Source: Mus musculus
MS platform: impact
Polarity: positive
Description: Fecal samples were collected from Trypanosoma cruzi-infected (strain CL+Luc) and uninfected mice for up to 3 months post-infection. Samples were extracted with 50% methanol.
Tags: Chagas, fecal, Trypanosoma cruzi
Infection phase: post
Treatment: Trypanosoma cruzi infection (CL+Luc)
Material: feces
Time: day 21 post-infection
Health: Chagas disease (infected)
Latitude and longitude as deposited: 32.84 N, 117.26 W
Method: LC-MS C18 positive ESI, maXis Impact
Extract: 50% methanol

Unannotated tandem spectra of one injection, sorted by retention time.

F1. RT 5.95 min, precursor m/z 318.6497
strong (>30%): 246.012 264.021 282.032
medium (5-30%): 95.092 105.075 107.092 119.090 121.107 145.105 147.122 157.108 159.121 173.137 174.027 184.010 185.137 187.153 192.036 199.153 202.020 204.001 210.048 211.152 213.169 218.016 220.031 222.011 228.059 236.025 238.041 239.184 254.038 256.054 265.025 283.037 300.039

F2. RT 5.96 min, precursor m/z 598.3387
strong (>30%): 162.060 190.054 208.064 355.266
medium (5-30%): 146.065 163.062 191.058 209.068 356.268
weak (<5%): 159.124 213.170 245.156 337.253 357.269 462.269

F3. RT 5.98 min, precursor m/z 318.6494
strong (>30%): 246.012 264.021 282.031
medium (5-30%): 95.090 105.077 107.091 119.092 121.107 133.105 135.122 143.090 145.105 147.122 159.122 171.122 173.136 174.028 185.138 192.038 199.152 202.022 204.002 210.047 213.169 218.017 220.032 222.010 236.024 238.042 239.184 254.040 254.207 256.053 265.026 283.037 300.041

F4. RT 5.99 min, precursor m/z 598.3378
strong (>30%): 162.060 190.054 208.065 355.266
medium (5-30%): 146.065 163.063 191.058 209.067 245.159 356.270
weak (<5%): 145.107 147.067 159.123 213.169 273.188 311.143 319.247 337.255 357.273 373.275 462.270

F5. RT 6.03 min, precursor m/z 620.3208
strong (>30%): 230.046 620.321
medium (5-30%): 231.049 413.269 414.272
weak (<5%): 190.055 208.068 355.271 484.252 540.009 618.305

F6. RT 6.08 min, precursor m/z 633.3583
strong (>30%): 633.359
medium (5-30%): 85.034 130.092 144.107 274.118 411.255 548.354 563.376
weak (<5%): 81.078 91.059 93.075 95.092 105.078 107.091 117.073 119.090 121.106 122.034 131.090 133.107 145.107 147.121 157.106 159.120 161.139 164.039 183.071 201.170 243.147 412.257 456.312 472.346 504.311 536.235 548.854 631.358

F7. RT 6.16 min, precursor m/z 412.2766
strong (>30%): 357.282
medium (5-30%): 95.091 107.091 109.106 119.091 121.108 133.107 135.121 147.121 149.138 161.137 163.154 175.153 187.153 189.170 195.142 201.168 215.184 221.159 229.198 243.215 247.173 261.189 275.205 337.256 339.272 355.266 358.284 395.229
weak (<5%): 159.122 173.137 207.143 211.152 235.174 321.262 396.233

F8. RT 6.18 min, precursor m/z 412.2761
strong (>30%): 357.281
medium (5-30%): 95.092 105.076 107.090 109.107 119.091 121.107 133.106 135.122 145.105 147.122 149.138 159.122 161.138 163.152 173.135 175.154 181.127 195.143 201.168 211.152 215.184 221.158 235.175 243.215 247.173 261.188 275.205 337.255 338.257 339.271 355.267 356.270 358.285 359.288 395.227

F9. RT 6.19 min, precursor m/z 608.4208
strong (>30%): 357.282 447.244
medium (5-30%): 339.272 355.266 358.286 401.258 402.263 410.261 410.763 411.268 429.233 430.235 431.250 448.246 449.259 450.263 465.253 467.268
weak (<5%): 135.121 161.137 195.141 215.184 221.159 247.173 261.188 275.203 337.256 359.289 401.758 402.766 403.270 411.769 412.272 413.239 432.253 468.270

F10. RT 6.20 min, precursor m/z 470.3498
strong (>30%): 277.220 470.350
medium (5-30%): 85.035 121.107 135.122 144.107 147.122 149.137 161.138 259.210 278.223 361.240 379.252 447.244
weak (<5%): 86.038 95.091 107.091 109.106 133.106 137.102 145.108 159.121 163.118 165.132 173.137 184.078 195.142 241.197 249.225 260.214 351.254 380.254 429.233 431.244 449.254 468.284

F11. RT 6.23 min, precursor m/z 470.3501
strong (>30%): 85.034 277.220 470.350
medium (5-30%): 81.076 95.091 107.089 109.107 121.106 133.107 135.122 144.107 147.122 149.137 161.137 165.133 259.211 278.223 361.241 379.250 397.313 429.231 447.243
weak (<5%): 93.075 119.090 125.100 145.107 159.123 163.117 177.133 185.136 241.200 249.221 431.245 448.244 449.259 468.280

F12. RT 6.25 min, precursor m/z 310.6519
strong (>30%): 202.022 230.017 238.041 248.027 266.037
medium (5-30%): 81.076 93.076 95.093 105.076 107.091 119.092 121.034 123.049 133.105 143.088 145.105 147.121 159.122 184.010 185.136 186.027 199.153 204.038 213.169 220.031 222.049 227.147 227.184 231.018 239.181 240.058 249.030 254.206 267.039 284.046 293.212

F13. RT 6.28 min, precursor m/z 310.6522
strong (>30%): 123.049 186.027 202.022 204.038 220.032 230.016 238.043 248.026 266.037
medium (5-30%): 81.075 91.059 95.091 105.075 107.091 117.075 119.090 131.090 133.106 145.106 147.120 157.106 159.122 171.122 173.135 184.012 185.138 199.153 213.168 222.048 227.183 239.186 240.058 249.029 254.209 267.042 284.050

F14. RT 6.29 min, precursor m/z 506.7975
strong (>30%): 248.027 266.036 355.265 357.282
medium (5-30%): 107.090 133.107 135.121 146.065 147.125 161.137 175.154 199.153 213.167 221.162 230.018 235.174 247.171 249.032 267.042 284.050 311.154 356.270 358.285 411.225 413.239 415.290 429.231 430.235 431.255 432.252 447.243 448.245 449.258 450.259 465.253 467.263

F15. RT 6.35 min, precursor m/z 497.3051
strong (>30%): 495.311 497.307
medium (5-30%): 104.111 131.073 184.077 189.167 230.124 327.200 333.249 335.194 367.218 411.252 449.259 461.293 461.794 494.328
weak (<5%): 109.106 123.047 124.044 125.003 135.119 161.134 163.153 185.082 201.170 215.182 317.185 349.206 351.195 353.206 368.222 413.247 431.179 447.243 462.304 477.300

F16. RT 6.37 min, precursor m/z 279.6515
strong (>30%): 125.005 154.948 184.078
medium (5-30%): 81.075 86.103 93.075 95.093 104.113 105.051 105.076 107.091 112.997 118.926 121.108 131.006 133.106 136.937 144.067 147.121 159.121 162.952 166.067 170.080 180.961 181.031 190.969 192.963 198.972 203.062 207.125 216.981 220.153 225.136 240.104 257.111 271.125

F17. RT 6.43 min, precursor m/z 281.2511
strong (>30%): 104.113 136.937 154.948 162.952 180.962 184.079
medium (5-30%): 67.061 81.076 86.103 95.091 112.996 118.926 125.005 131.007 139.038 149.020 163.956 166.067 172.956 181.966 185.081 190.968 192.962 198.974 199.980 210.972 216.981 228.983 240.102
weak (<5%): 107.090 109.108 121.108 135.927 147.123 163.021 192.913

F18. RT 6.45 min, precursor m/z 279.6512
strong (>30%): 104.113 112.997 125.005 180.962 184.078
medium (5-30%): 86.103 95.091 118.926 131.007 136.936 139.037 149.016 154.946 162.952 163.021 166.067 172.957 181.031 185.082 190.967 192.962 198.972 210.971 216.982 228.982 240.104
weak (<5%): 81.076 93.075 98.989 105.116 107.092 135.927 181.969 199.979 246.992 258.048

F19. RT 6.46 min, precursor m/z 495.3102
strong (>30%): 495.310
medium (5-30%): 327.195 411.252
weak (<5%): 104.115 123.050 125.005 135.121 149.101 149.136 165.094 166.100 175.112 184.076 240.107 243.100 246.133 258.117 280.150 289.158 326.186 328.202 331.230 333.244 337.207 342.183 349.209 353.208 355.191 367.216 385.227 393.245 412.254 473.190 477.303 478.304 493.268

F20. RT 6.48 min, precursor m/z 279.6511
strong (>30%): 104.113 112.996 125.005 136.936 180.961 184.078 198.972
medium (5-30%): 86.103 95.092 98.990 109.106 118.927 131.006 139.036 149.018 154.945 162.951 163.021 166.068 172.957 185.082 190.967 192.963 210.971 216.982 228.983
weak (<5%): 67.063 81.077 107.090 130.031 135.928 181.031 181.971 240.037 240.100 258.039

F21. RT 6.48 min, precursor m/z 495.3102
strong (>30%): 495.311
medium (5-30%): 184.077 222.132 327.197 367.220 411.255
weak (<5%): 104.114 105.075 123.120 126.025 130.069 137.135 145.108 147.120 151.083 165.094 188.148 223.131 280.153 284.241 328.200 335.209 336.216 337.210 337.274 342.179 353.199 354.203 355.192 385.229 394.248 412.260 451.280 477.299 478.300 493.300

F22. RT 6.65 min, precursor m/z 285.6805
strong (>30%): 104.112 154.947 184.078
medium (5-30%): 86.103 95.093 112.995 118.925 125.005 131.007 136.938 139.036 162.951 172.957 180.963 192.962 198.972 216.983 228.981 233.089

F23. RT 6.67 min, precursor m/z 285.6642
strong (>30%): 104.113 112.997 136.935 184.078
medium (5-30%): 86.102 95.091 118.926 125.006 131.006 149.017 154.948 161.138 162.950 172.954 180.961 192.964 198.973 210.971 216.980 217.993 228.982 240.105

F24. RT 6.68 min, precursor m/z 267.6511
strong (>30%): 104.114 112.996 136.936 180.963 184.078
medium (5-30%): 86.101 95.092 118.927 125.005 131.008 135.927 149.018 154.948 162.951 163.018 163.961 172.959 174.904 198.973 210.974 216.982
weak (<5%): 139.036 190.968

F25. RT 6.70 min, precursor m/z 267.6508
strong (>30%): 104.112 112.997 136.936 154.947 184.079
medium (5-30%): 86.103 95.088 107.090 118.926 125.008 131.006 149.019 156.895 162.949 166.069 172.960 180.964 184.889 190.966 192.960 198.969 202.899 216.984 228.981

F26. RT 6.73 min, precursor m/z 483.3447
strong (>30%): 483.346
medium (5-30%): 333.245 339.293 340.296 481.297 481.329
weak (<5%): 107.092 109.106 135.120 184.078 308.301 313.274 463.295

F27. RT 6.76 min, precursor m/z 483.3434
strong (>30%): 483.346
medium (5-30%): 308.300 339.293 481.294 481.324
weak (<5%): 69.077 185.139 188.081 215.178 309.302 340.296 463.291 464.286 467.322 480.278

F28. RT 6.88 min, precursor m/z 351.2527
strong (>30%): 98.981 190.990 349.238 351.252
medium (5-30%): 81.076 93.073 95.093 109.106 116.990 121.032 121.108 123.048 125.030 131.088 133.106 147.123 149.138 157.110 159.002 161.138 172.979 209.000 232.999 255.210 269.229 293.144 333.169 335.173 335.191 336.192 337.206 347.187 349.184

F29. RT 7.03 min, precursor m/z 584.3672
strong (>30%): 584.365
medium (5-30%): 131.076 299.142 548.358 548.859
weak (<5%): 93.077 103.081 107.091 133.089 141.024 163.153 174.097 180.106 189.118 201.099 223.131 230.121 333.156 369.356 400.244 464.216 517.312 519.320 549.360 549.857 581.357

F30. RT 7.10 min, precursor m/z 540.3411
strong (>30%): 540.340
weak (<5%): 59.056 99.086 117.096 131.076 132.108 157.123 175.138 242.286 361.180 395.485 419.221 447.287 451.492 497.365 504.329 504.829 505.317 511.337 511.833 535.294

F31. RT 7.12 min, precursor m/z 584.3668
strong (>30%): 584.366
medium (5-30%): 548.353
weak (<5%): 87.050 117.094 131.076 175.132 207.130 230.123 299.149 300.145 449.240 548.861 549.357 555.368 555.870 563.381 565.315

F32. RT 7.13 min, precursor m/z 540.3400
strong (>30%): 540.342
weak (<5%): 99.085 103.044 117.095 131.076 175.147 184.078 255.161 303.150 313.211 361.189 419.225 447.256 477.261 477.292 497.358 504.291 504.327 504.831 511.337 511.833 535.313 538.345

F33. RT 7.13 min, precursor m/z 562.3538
strong (>30%): 562.355
weak (<5%): 103.045 117.095 131.072 149.133 175.152 177.097 289.131 347.165 405.216 491.298 521.290 526.342 526.848 527.339 533.352 560.339

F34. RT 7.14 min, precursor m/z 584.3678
strong (>30%): 584.366
weak (<5%): 87.051 103.044 131.074 175.140 299.141 333.153 517.323 548.355 548.859 549.352 555.868

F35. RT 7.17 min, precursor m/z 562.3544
strong (>30%): 562.352
medium (5-30%): 513.340 526.844 559.335 560.327
weak (<5%): 103.042 140.073 147.122 347.169 521.301 531.332 533.336

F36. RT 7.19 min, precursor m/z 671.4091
strong (>30%): 583.395 583.896 584.400
medium (5-30%): 131.076 175.137 584.900 665.902 668.404 671.409
weak (<5%): 117.096 141.025 159.034 233.178 313.201 331.211 371.246 389.255 429.289 447.292 496.216 563.375 580.387 580.892 621.423 666.399 669.364 669.425 669.873

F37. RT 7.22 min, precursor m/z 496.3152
strong (>30%): 496.314
medium (5-30%): 155.017 184.078
weak (<5%): 95.092 98.990 116.077 121.108 133.101 192.081 450.268 467.310 467.809 493.305 494.360

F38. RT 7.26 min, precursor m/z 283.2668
strong (>30%): 69.077 81.076 83.092 93.075 95.091 97.070 97.106 107.091 109.106 111.086 121.106 135.122 139.117 149.137 163.153
medium (5-30%): 67.062 71.092 79.060 83.054 85.107 91.060 105.050 111.121 123.122 125.101 136.125 137.137 153.132 167.148 177.169 181.163 191.184 205.200 247.246 265.255 281.250

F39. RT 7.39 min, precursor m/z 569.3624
strong (>30%): 569.361
weak (<5%): 87.051 99.086 117.098 175.140 255.165 313.199 350.238 361.192 419.225 477.268 478.266 513.293 533.324 533.857 540.359

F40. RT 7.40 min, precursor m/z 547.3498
strong (>30%): 547.348
medium (5-30%): 104.113 184.078 487.281
weak (<5%): 86.102 103.046 117.096 146.987 175.138 236.079 247.218 317.161 339.220 341.308 345.244 375.198 433.242 488.286 491.280 505.318 511.334 518.343 518.845 519.340 523.331 532.374 545.357
